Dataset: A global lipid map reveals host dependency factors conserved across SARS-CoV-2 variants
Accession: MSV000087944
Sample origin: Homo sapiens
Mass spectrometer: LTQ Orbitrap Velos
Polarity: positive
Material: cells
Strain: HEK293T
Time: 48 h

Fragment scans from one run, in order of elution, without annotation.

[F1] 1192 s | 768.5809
184.022; 100
185.014; 17
186.048; 5
481.390; 2
526.368; 4
527.342; 6
528.350; 3
585.444; 16
627.576; 3
709.417; 80

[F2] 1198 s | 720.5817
184.074; 100
185.077; 26
186.078; 11

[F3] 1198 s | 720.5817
184.091; 100
185.079; 32
186.063; 12

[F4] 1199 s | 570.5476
121.124; 5
123.161; 4
125.127; 2
135.150; 11
137.080; 4
149.088; 6
151.159; 4
153.088; 3
158.158; 3
167.162; 2
207.216; 4
225.161; 50
253.113; 3
254.265; 21
271.216; 6
272.280; 100
328.352; 13
496.500; 12
514.619; 3

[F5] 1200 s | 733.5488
120.966; 46
145.998; 6
164.009; 100
184.074; 16
185.077; 2
225.222; 3
272.297; 3
401.207; 4
419.218; 3
448.282; 7
570.548; 78
592.530; 79
610.543; 3
690.507; 21
733.549; 7

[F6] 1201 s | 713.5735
226.225; 2
255.095; 3
273.301; 4
506.372; 2
570.550; 12
571.552; 15
572.555; 100

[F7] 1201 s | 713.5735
570.626; 11
571.667; 17
572.591; 100
573.219; 3

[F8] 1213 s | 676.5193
95.086; 3
97.102; 4
121.101; 2
122.105; 3
135.116; 2
136.121; 3
238.226; 2
266.285; 7
267.288; 9
268.291; 4
308.296; 3
311.259; 67
312.262; 100
313.265; 68
364.261; 6
365.265; 15
366.268; 8
535.510; 11

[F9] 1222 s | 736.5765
184.027; 100
185.030; 28
186.044; 11

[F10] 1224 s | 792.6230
184.105; 31
526.508; 2
605.642; 10
606.786; 10
607.620; 44
608.277; 3
651.604; 100
732.974; 4
733.600; 25
734.636; 85
748.752; 4
749.552; 4
774.838; 10

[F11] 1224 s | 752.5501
266.334; 3
361.342; 8
362.329; 11
363.295; 6
364.359; 83
365.335; 100
366.319; 54
387.365; 28
388.355; 64
389.353; 42
390.361; 24
391.346; 46
392.356; 23
611.602; 19
629.620; 2
693.549; 10
709.555; 31
732.946; 3
733.970; 6
734.680; 58

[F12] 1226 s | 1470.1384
734.624; 65
735.640; 100
736.613; 56
748.643; 9
749.637; 15
750.623; 6
820.862; 2
917.630; 3
918.688; 7
919.696; 5
1411.374; 3

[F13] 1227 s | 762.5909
184.021; 100
185.029; 26
186.025; 6
378.280; 11
385.281; 5

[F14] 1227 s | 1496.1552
733.663; 2
734.677; 61
735.693; 94
736.687; 47
748.626; 6
749.651; 14
750.769; 11
759.777; 2
760.679; 52
761.672; 100
762.679; 55
774.667; 8
775.719; 14
776.784; 7
917.831; 4
918.717; 5
919.741; 3
943.705; 4
944.818; 6
945.813; 3
1436.545; 3
1437.273; 9

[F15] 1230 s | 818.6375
184.066; 100
480.395; 3
578.471; 14
633.610; 5
677.724; 15
760.607; 65

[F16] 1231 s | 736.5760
184.074; 100
185.077; 27
186.078; 12

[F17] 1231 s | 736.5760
184.052; 100
185.017; 29
186.029; 12

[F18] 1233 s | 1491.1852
713.701; 3
730.969; 12
731.641; 59
745.463; 4
760.605; 96
761.646; 4
774.602; 12
884.655; 2
943.083; 24
943.704; 100
944.455; 4
1432.227; 2

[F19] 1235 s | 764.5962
184.074; 100
185.077; 45
186.078; 49
187.081; 10
188.083; 2

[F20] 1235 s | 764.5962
184.039; 100
185.054; 50
186.049; 49
187.067; 9
188.202; 3

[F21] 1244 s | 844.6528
184.019; 21
578.485; 4
659.702; 14
703.635; 3
784.617; 2
785.686; 9
786.656; 100

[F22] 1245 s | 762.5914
184.068; 100
185.099; 29
186.090; 10
378.301; 7
385.319; 5
744.679; 3

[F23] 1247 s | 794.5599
184.028; 17
651.590; 8
652.581; 21
653.558; 100

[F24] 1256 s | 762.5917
184.003; 100
184.994; 23
186.007; 9
480.386; 2
506.400; 3
718.540; 3
719.570; 6

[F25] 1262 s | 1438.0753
577.689; 16
578.637; 71
579.580; 55
718.269; 41
719.123; 14
720.648; 100
1398.411; 12

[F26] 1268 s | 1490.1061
604.518; 55
605.644; 31
718.526; 8
733.833; 33
734.622; 3
743.257; 25
744.566; 100
745.838; 33
746.675; 38
1086.182; 5

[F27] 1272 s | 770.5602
184.066; 19
185.088; 2
627.630; 11
628.682; 17
629.613; 100

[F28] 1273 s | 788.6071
184.074; 100
185.077; 21
186.078; 7

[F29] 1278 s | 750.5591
146.982; 4
184.074; 100
185.077; 25
186.078; 9

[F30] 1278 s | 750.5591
164.007; 2
184.028; 100
185.110; 24
186.090; 6
359.279; 2
364.275; 8
386.384; 4
387.390; 9
390.398; 5
392.359; 18
607.433; 4
608.529; 6
609.572; 3
625.611; 13
626.553; 23
627.593; 3
663.402; 21
705.744; 7
706.573; 37
707.536; 27

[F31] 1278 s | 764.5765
361.321; 4
378.342; 100
387.331; 57
404.341; 17
623.595; 5
746.606; 16

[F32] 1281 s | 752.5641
363.329; 35
364.298; 54
389.350; 31
390.309; 100
610.921; 3
611.579; 26
693.424; 2
709.648; 3
734.535; 21

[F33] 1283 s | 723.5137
184.139; 9
185.085; 8
186.139; 6
187.116; 2
577.624; 3
582.633; 2
599.565; 37
603.589; 11
625.596; 100
664.601; 30
705.644; 5
706.648; 13

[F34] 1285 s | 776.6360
184.076; 100
185.087; 30
186.150; 10
385.357; 10
392.356; 23
652.621; 4
732.742; 3
733.614; 9
758.640; 4

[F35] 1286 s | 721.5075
104.107; 3
131.876; 2
133.086; 4
184.074; 100
185.077; 50
186.078; 48
187.082; 10
247.208; 3
597.229; 3

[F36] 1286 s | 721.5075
184.066; 100
185.075; 47
186.030; 33
187.123; 8
188.162; 4
291.163; 6
297.219; 2
335.208; 3
364.390; 4
478.443; 3
480.556; 5
482.545; 4
538.666; 7
579.457; 5
581.618; 4
598.093; 4
598.697; 2
607.532; 4
662.195; 2
663.606; 36
679.635; 13
704.771; 15
705.563; 58

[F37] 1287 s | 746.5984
184.022; 100
185.033; 21
186.053; 5
505.318; 4
506.388; 3
605.635; 11

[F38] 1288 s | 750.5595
125.000; 2
146.982; 3
164.008; 3
184.074; 100
185.077; 27
186.078; 12
387.290; 3
462.334; 3
707.496; 3

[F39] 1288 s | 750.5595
184.112; 100
185.078; 39
186.155; 11
364.334; 41
387.393; 34
390.329; 29
392.310; 61
393.043; 5
415.260; 8
462.298; 9
463.529; 6
466.213; 5
470.264; 6
512.369; 10
591.587; 5
603.623; 11
607.671; 16
609.683; 27
626.640; 56
630.511; 28
652.599; 27
663.463; 21
691.535; 55
706.712; 15
707.675; 63
721.193; 29
729.043; 17
732.647; 13

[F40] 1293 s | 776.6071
184.031; 100
185.043; 25
186.055; 5
385.301; 18
392.321; 43
732.593; 5
733.598; 5
758.590; 10

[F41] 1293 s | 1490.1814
505.490; 2
720.555; 12
744.590; 73
745.625; 100
746.635; 65
758.691; 12
759.641; 15
760.637; 10
770.604; 13
784.720; 2
927.626; 5
928.741; 7
929.718; 6
1430.177; 2
1431.196; 5

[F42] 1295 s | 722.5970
184.074; 100
185.077; 25
186.078; 11

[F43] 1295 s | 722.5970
184.039; 100
185.025; 30
186.033; 13

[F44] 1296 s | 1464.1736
720.628; 100
734.703; 9
744.622; 68
758.688; 13
903.835; 3
927.642; 8
1405.351; 4

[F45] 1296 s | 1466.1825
720.626; 100
721.657; 50
722.665; 20
734.718; 13
735.607; 4
736.734; 3
744.694; 17
745.670; 36
746.644; 84
758.695; 5
759.712; 6
760.712; 12
903.625; 6
927.782; 3
928.895; 5
929.684; 6
1406.397; 2
1407.320; 9

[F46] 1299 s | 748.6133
184.083; 100
185.075; 28
186.053; 11
386.287; 4
483.173; 2
607.603; 8
625.600; 4
705.524; 58
706.221; 2

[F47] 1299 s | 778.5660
385.296; 23
386.282; 39
387.263; 27
388.382; 2
389.307; 24
390.280; 59
392.297; 76
393.288; 100
394.284; 50
637.563; 6
735.615; 3
759.480; 4
760.601; 42

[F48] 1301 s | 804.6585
184.137; 8
185.129; 2
186.119; 5
385.431; 6
386.359; 11
387.414; 12
418.394; 24
419.419; 49
420.357; 34
464.470; 2
465.711; 3
500.381; 2
537.605; 3
605.670; 18
619.624; 42
663.659; 72
664.711; 4
703.277; 2
744.894; 16
745.605; 100
746.565; 19
761.055; 10
761.693; 57
762.762; 8
786.794; 15

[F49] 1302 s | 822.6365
184.014; 100
185.032; 9
552.402; 3
553.373; 5
639.583; 19
681.661; 5
762.674; 7
763.552; 84

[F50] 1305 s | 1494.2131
745.931; 8
746.730; 59
747.684; 100
748.666; 51
760.765; 11
761.683; 18
762.776; 6
929.683; 4
930.718; 10
931.661; 5
1435.239; 7

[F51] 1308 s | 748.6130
184.029; 100
185.046; 31
186.069; 10
